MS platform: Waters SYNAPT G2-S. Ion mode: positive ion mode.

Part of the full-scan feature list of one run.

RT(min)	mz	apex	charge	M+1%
3.01	172.127	3.0e2	-	-
3.01	120.005	1.6e2	-	-
3.01	140.990	8.3e1	-	-
3.01	284.295	2.2e2	-	-
3.01	181.103	1.1e2	-	-
3.01	140.086	6.3e1	-	-
3.02	312.327	1.7e2	-	-
3.02	199.174	1.6e2	-	-
3.02	284.237	1.2e2	-	-
3.02	368.274	9.7e1	-	-
3.02	414.275	9.1e1	-	-
3.02	131.075	7.3e1	-	-
3.03	209.924	2.9e2	-	-
3.03	161.090	2.7e2	-	-
3.03	204.114	1.7e2	-	-
3.03	92.993	1.3e2	-	-
3.03	154.978	2.1e2	-	-
3.03	161.005	1.5e2	-	-
3.03	86.011	1.1e2	-	-
3.04	102.007	2.0e2	-	-
3.04	187.121	1.6e2	-	-
3.04	219.054	1.4e2	-	-
3.04	124.950	9.8e1	-	-
3.04	258.889	6.6e1	-	-
3.04	98.963	2.0e2	-	-
3.04	135.074	9.5e1	-	-
3.06	176.983	1.8e2	-	-
3.06	105.026	9.4e1	-	-
3.06	301.076	4.1e2	-	-
3.06	413.273	3.9e2	-	-
3.06	134.936	3.6e2	-	-
3.06	104.002	3.6e2	-	-
3.06	192.142	1.3e2	-	-
3.06	98.978	9.8e1	-	-
3.06	116.022	9.7e1	-	-
3.06	96.931	9.3e1	-	-
3.07	93.967	1.4e2	-	-
3.07	163.036	9.6e1	-	-
3.07	145.028	9.1e1	-	-
3.07	218.863	9.0e1	-	-
3.09	413.277	1.5e2	-	-
3.09	181.929	1.4e2	-	-
3.09	223.903	1.1e2	-	-
3.09	78.978	7.5e1	-	-
3.09	172.973	6.6e1	-	-
3.10	193.926	1.9e2	-	-
3.10	140.954	1.2e2	-	-
3.10	279.864	1.2e2	-	-
3.10	138.958	1.1e2	-	-
3.10	160.959	1.0e2	-	-
3.10	77.031	7.5e1	-	-
3.10	156.957	1.7e2	-	-
3.10	218.926	7.8e1	-	-
3.10	398.845	7.6e1	-	-
3.11	195.909	3.2e2	-	-
3.11	102.005	3.2e2	-	-
3.11	161.007	2.8e2	-	-
3.11	156.035	2.5e2	-	-
3.11	98.965	2.0e2	-	-
3.11	246.860	2.0e2	-	-
3.11	149.017	1.9e2	-	-
3.11	262.859	1.6e2	-	-
3.11	140.062	1.2e2	-	-
3.11	91.047	8.1e1	-	-
3.12	127.973	3.9e2	-	-
3.12	140.960	3.0e2	-	-
3.12	190.930	1.4e2	-	-
3.12	124.949	1.1e2	-	-
3.12	92.959	9.7e1	-	-
3.12	260.934	9.7e1	-	-
3.12	177.122	8.3e1	-	-
3.12	207.982	7.0e1	-	-
3.12	284.236	2.4e2	-	-
3.12	429.250	2.0e2	-	-
3.12	143.953	1.7e2	-	-
3.12	131.943	1.2e2	-	-
3.12	70.934	6.8e1	-	-
3.12	131.924	2.7e2	-	-
3.12	163.034	1.9e2	-	-
3.12	92.994	1.6e2	-	-
3.12	199.173	1.4e2	-	-
3.12	161.092	1.4e2	-	-
3.14	192.155	3.6e2	-	-
3.14	142.957	1.8e2	-	-
3.14	179.100	1.6e2	-	-
3.15	114.977	1.2e2	-	-
3.16	131.076	1.6e2	-	-
3.16	213.884	1.5e2	-	-
3.18	131.996	1.2e2	-	-
3.18	192.142	1.1e2	-	-
3.20	137.958	2.7e2	-	-
3.20	114.959	2.6e2	-	-
3.20	100.925	2.3e2	-	-
3.20	138.965	1.6e2	-	-
3.20	172.972	1.2e2	-	-
3.20	194.109	8.7e1	-	-
3.20	177.940	8.6e1	-	-
3.21	214.914	3.9e2	-	-
3.21	159.963	6.3e1	-	-
3.23	98.962	1.5e2	-	-
3.23	229.136	1.4e2	-	-
3.23	101.957	1.0e2	-	-
3.23	192.944	2.7e2	-	-
3.23	170.091	1.9e2	-	-
3.23	118.079	1.8e2	-	-
3.24	280.872	7.4e1	-	-
3.24	209.925	2.8e2	-	-
3.24	151.917	2.2e2	-	-
3.24	86.946	1.7e2	-	-
3.24	142.960	1.3e2	-	-
3.24	258.887	1.3e2	-	-
3.24	157.998	9.1e1	-	-
3.24	219.894	9.0e1	-	-
3.25	260.935	9.1e1	-	-
3.26	172.128	1.8e2	-	-
3.26	204.113	1.7e2	-	-
3.26	207.980	1.1e2	-	-
3.26	166.952	1.7e2	-	-
3.26	159.110	1.2e2	-	-
3.26	199.144	1.2e2	-	-
3.26	279.863	8.8e1	-	-
3.27	269.918	8.9e1	-	-
3.27	124.951	7.4e1	-	-
3.28	104.002	3.3e2	-	-
3.28	130.002	1.5e2	-	-
3.28	177.942	1.4e2	-	-
3.28	135.075	1.4e2	-	-
3.28	184.878	1.1e2	-	-
3.28	145.029	1.0e2	-	-
3.28	168.992	9.3e1	-	-
3.28	189.935	7.9e1	-	-
3.29	182.958	2.4e2	-	-
3.29	241.881	1.3e2	-	-
3.29	187.119	1.2e2	-	-
3.29	139.982	4.2e2	-	-
3.29	176.978	2.4e2	-	-
3.29	214.911	1.7e2	-	-
3.29	133.921	1.7e2	-	-
3.29	413.267	1.1e2	-	-
3.30	134.935	2.8e2	-	-
3.30	92.959	1.3e2	-	-
3.30	209.977	1.2e2	-	-
3.30	384.271	9.0e1	-	-
3.31	246.859	1.5e2	-	-
3.32	98.954	4.3e2	-	-
3.32	122.053	2.3e2	-	-
3.32	179.059	8.7e1	-	-
3.32	268.912	2.4e2	-	-
3.32	126.965	2.2e2	-	-
3.32	99.962	1.8e2	-	-
3.32	312.328	1.6e2	-	-
3.32	140.062	1.4e2	-	-
3.32	309.185	1.4e2	-	-
3.32	191.914	9.9e1	-	-
3.32	93.967	9.5e1	-	-
3.33	142.956	3.2e2	-	-
3.33	111.962	2.2e2	-	-
3.33	192.937	2.2e2	-	-
3.33	174.144	1.4e2	-	-
3.33	186.895	9.7e1	-	-
3.33	182.184	9.6e1	-	-
3.33	174.120	7.4e1	-	-
3.33	138.965	1.6e2	-	-
3.33	114.958	1.6e2	-	-
3.33	181.103	1.5e2	-	-
3.33	140.956	1.1e2	-	-
3.33	127.949	9.3e1	-	-
3.33	161.090	1.8e2	-	-
3.33	281.099	1.4e2	-	-
3.33	317.052	1.1e2	-	-
3.34	141.979	1.7e2	-	-
3.34	131.075	1.6e2	-	-
3.34	141.930	1.4e2	-	-
3.34	284.294	1.2e2	-	-
3.35	229.141	2.2e2	-	-
3.35	429.252	1.9e2	-	-
3.35	170.092	1.5e2	-	-
3.35	223.904	1.2e2	-	-
3.35	177.943	1.5e2	-	-
3.36	190.928	1.2e2	-	-
3.37	301.076	2.9e2	-	-
3.39	230.886	3.6e2	-	-
3.39	125.979	2.1e2	-	-
3.39	197.124	2.1e2	-	-
3.39	192.142	1.8e2	-	-
3.39	149.090	1.5e2	-	-
3.39	193.930	1.5e2	-	-
3.39	143.952	1.3e2	-	-
3.39	133.059	7.4e1	-	-
3.41	192.154	4.1e2	-	-
3.41	183.107	3.6e2	-	-
3.41	214.138	1.6e2	-	-
3.42	100.949	2.9e2	-	-
3.42	126.981	1.9e2	-	-
3.42	86.011	1.4e2	-	-
3.42	383.264	1.1e2	-	-
3.44	127.973	3.8e2	-	-
3.44	293.109	1.4e2	-	-
3.44	159.112	9.7e1	-	-
3.44	131.924	3.5e2	-	-
3.44	98.963	2.1e2	-	-
3.44	279.861	1.9e2	-	-
3.44	98.978	1.1e2	-	-
3.44	86.946	1.1e2	-	-
3.44	232.943	8.4e1	-	-
3.44	200.140	3.2e2	-	-
3.44	284.237	1.8e2	-	-
3.44	110.003	1.6e2	-	-
3.44	94.958	1.3e2	-	-
3.44	152.973	1.1e2	-	-
3.44	240.887	5.8e1	-	-
3.45	184.988	3.5e2	-	-
3.45	173.073	2.9e2	-	-
3.45	142.960	1.8e2	-	-
3.45	172.128	1.6e2	-	-
3.45	258.883	6.0e1	-	-
3.45	194.112	2.5e2	-	-
3.45	90.970	1.2e2	-	-
3.45	199.176	7.9e1	-	-
3.46	214.912	3.2e2	-	-
3.46	207.982	1.9e2	-	-
3.46	219.931	1.4e2	-	-
3.46	172.970	9.3e1	-	-
3.47	192.935	1.5e2	-	-
3.47	429.245	1.3e2	-	-
3.47	413.273	2.3e2	-	-
3.47	162.931	1.9e2	-	-
3.47	78.977	1.7e2	-	-
3.47	312.328	1.5e2	-	-
3.47	184.880	1.1e2	-	-
3.47	135.037	1.0e2	-	-
3.47	181.116	1.0e2	-	-
3.47	193.158	8.5e1	-	-
3.47	230.886	4.3e2	-	-
3.47	214.914	3.1e2	-	-
3.47	102.006	2.3e2	-	-
3.47	177.942	1.1e2	-	-
3.47	135.983	7.0e1	-	-
3.47	179.056	6.2e1	-	-
3.49	130.002	1.3e2	-	-
3.49	127.973	2.1e2	-	-
3.49	109.961	2.0e2	-	-
3.49	182.186	1.4e2	-	-
3.49	214.135	7.8e1	-	-
3.50	142.955	2.1e2	-	-
3.50	141.977	2.0e2	-	-
3.50	141.929	1.9e2	-	-
3.50	126.981	1.9e2	-	-
3.50	172.129	1.7e2	-	-
3.50	105.027	1.2e2	-	-
3.50	223.902	1.1e2	-	-
3.50	170.089	9.4e1	-	-
3.50	168.007	6.9e1	-	-
3.50	240.885	6.8e1	-	-
3.50	171.145	3.9e2	-	-
3.50	270.916	1.3e2	-	-
3.50	86.011	8.6e1	-	-
3.51	209.924	2.3e2	-	-
3.51	136.916	2.0e2	-	-
3.51	93.967	1.7e2	-	-
3.51	168.992	1.5e2	-	-
3.51	284.237	1.3e2	-	-
3.51	317.052	1.3e2	-	-
3.51	181.927	1.2e2	-	-
3.51	281.098	1.1e2	-	-
3.51	92.960	9.6e1	-	-
3.51	241.879	7.3e1	-	-
3.52	156.037	3.1e2	-	-
3.52	166.953	1.5e2	-	-
3.52	229.136	1.0e2	-	-
3.52	161.007	2.5e2	-	-
3.52	171.141	1.5e2	-	-
3.52	173.924	9.2e1	-	-
3.52	150.908	9.0e1	-	-
3.52	170.092	7.9e1	-	-
3.52	143.953	7.5e1	-	-
3.53	131.924	2.9e2	-	-
3.53	176.983	1.0e2	-	-
3.53	136.926	3.5e2	-	-
3.53	182.957	3.3e2	-	-
3.53	246.859	2.6e2	-	-
3.53	192.936	1.9e2	-	-
3.53	219.932	1.4e2	-	-
3.53	114.966	1.2e2	-	-
3.53	293.109	1.1e2	-	-
3.54	127.973	3.5e2	-	-
3.54	193.925	2.6e2	-	-
3.54	138.958	7.3e1	-	-
3.54	95.967	2.5e2	-	-
3.54	168.949	1.0e2	-	-
3.55	154.976	2.6e2	-	-
3.55	199.177	1.3e2	-	-
3.55	135.074	1.1e2	-	-
3.55	131.997	1.1e2	-	-
3.55	94.958	9.7e1	-	-
3.57	131.076	1.6e2	-	-
3.57	112.046	6.7e1	-	-
3.58	116.969	1.9e2	-	-
3.58	112.964	1.2e2	-	-
3.58	192.155	4.1e2	-	-
3.58	272.879	1.3e2	-	-
3.61	114.976	1.3e2	-	-
3.61	101.933	1.0e2	-	-
3.61	127.949	8.6e1	-	-
3.61	149.017	2.3e2	-	-
3.61	209.976	1.5e2	-	-
3.61	141.930	1.3e2	-	-
3.61	268.906	1.2e2	-	-
3.61	158.968	1.2e2	-	-
3.61	133.920	1.1e2	-	-
3.61	122.054	1.1e2	-	-
3.61	184.878	1.0e2	-	-
3.62	180.942	1.8e2	-	-
3.63	170.091	1.6e2	-	-
3.63	268.912	1.5e2	-	-
3.63	212.971	8.7e1	-	-
3.64	214.136	1.1e2	-	-
3.64	139.958	2.1e2	-	-
3.64	223.904	1.6e2	-	-
3.64	181.926	1.5e2	-	-
3.64	140.963	1.1e2	-	-
3.65	120.005	1.6e2	-	-
3.65	192.936	1.4e2	-	-
3.65	138.967	9.9e1	-	-
3.65	109.961	5.4e1	-	-
3.66	139.982	3.7e2	-	-
3.66	118.079	1.6e2	-	-
3.66	179.059	1.4e2	-	-
3.66	138.958	1.3e2	-	-
3.66	191.913	9.7e1	-	-
3.67	125.980	2.3e2	-	-
3.67	130.002	2.0e2	-	-
3.67	214.140	1.8e2	-	-
3.67	124.950	6.5e1	-	-
3.67	127.973	2.9e2	-	-
3.67	184.988	2.4e2	-	-
3.67	368.275	1.4e2	-	-
3.67	126.980	8.2e1	-	-
3.68	190.931	2.2e2	-	-
3.68	105.026	1.7e2	-	-
3.68	194.949	1.5e2	-	-
3.68	429.252	1.4e2	-	-
3.68	246.860	1.2e2	-	-
3.68	241.882	1.1e2	-	-
3.68	284.293	7.9e1	-	-
3.68	134.936	3.3e2	-	-
3.68	141.930	1.7e2	-	-
3.68	140.062	1.3e2	-	-
3.68	177.123	1.2e2	-	-
3.68	279.864	1.1e2	-	-
3.68	112.965	9.1e1	-	-
3.69	98.964	2.3e2	-	-
3.69	126.964	1.6e2	-	-
3.69	68.975	1.1e2	-	-
3.69	140.959	3.2e2	-	-
3.69	209.925	2.7e2	-	-
3.69	172.129	1.5e2	-	-
3.69	176.978	1.3e2	-	-
3.69	157.997	1.3e2	-	-
3.69	96.964	8.5e1	-	-
3.70	98.957	2.9e2	-	-
3.70	197.124	2.2e2	-	-
3.70	101.957	1.4e2	-	-
3.70	139.956	1.4e2	-	-
3.71	156.956	1.4e2	-	-
3.71	91.046	6.2e1	-	-
3.71	114.963	1.7e2	-	-
3.71	78.977	1.3e2	-	-
3.72	161.092	1.5e2	-	-
3.73	127.973	3.0e2	-	-
3.73	312.331	1.6e2	-	-
3.73	201.883	1.2e2	-	-
3.73	135.112	7.0e1	-	-
3.74	163.033	1.2e2	-	-
3.74	140.955	8.6e1	-	-
3.75	156.036	3.3e2	-	-
3.75	183.106	2.0e2	-	-
3.75	192.142	1.2e2	-	-
3.75	115.000	9.4e1	-	-
3.75	116.022	7.7e1	-	-
3.75	174.121	1.3e2	-	-
3.75	281.099	1.3e2	-	-
3.75	229.136	1.2e2	-	-
3.75	131.997	1.0e2	-	-
3.75	261.906	9.2e1	-	-
3.76	199.144	1.6e2	-	-
3.76	133.922	1.5e2	-	-
3.76	284.293	1.0e2	-	-
3.76	110.001	9.0e1	-	-
3.76	182.961	7.6e1	-	-
3.76	168.949	6.8e1	-	-
3.77	127.974	2.5e2	-	-
3.77	219.053	1.9e2	-	-
3.77	134.938	1.9e2	-	-
3.77	199.175	1.6e2	-	-
3.77	159.110	1.0e2	-	-
3.77	218.864	9.3e1	-	-
3.77	109.962	9.3e1	-	-
3.78	111.961	2.8e2	-	-
3.78	181.102	1.6e2	-	-
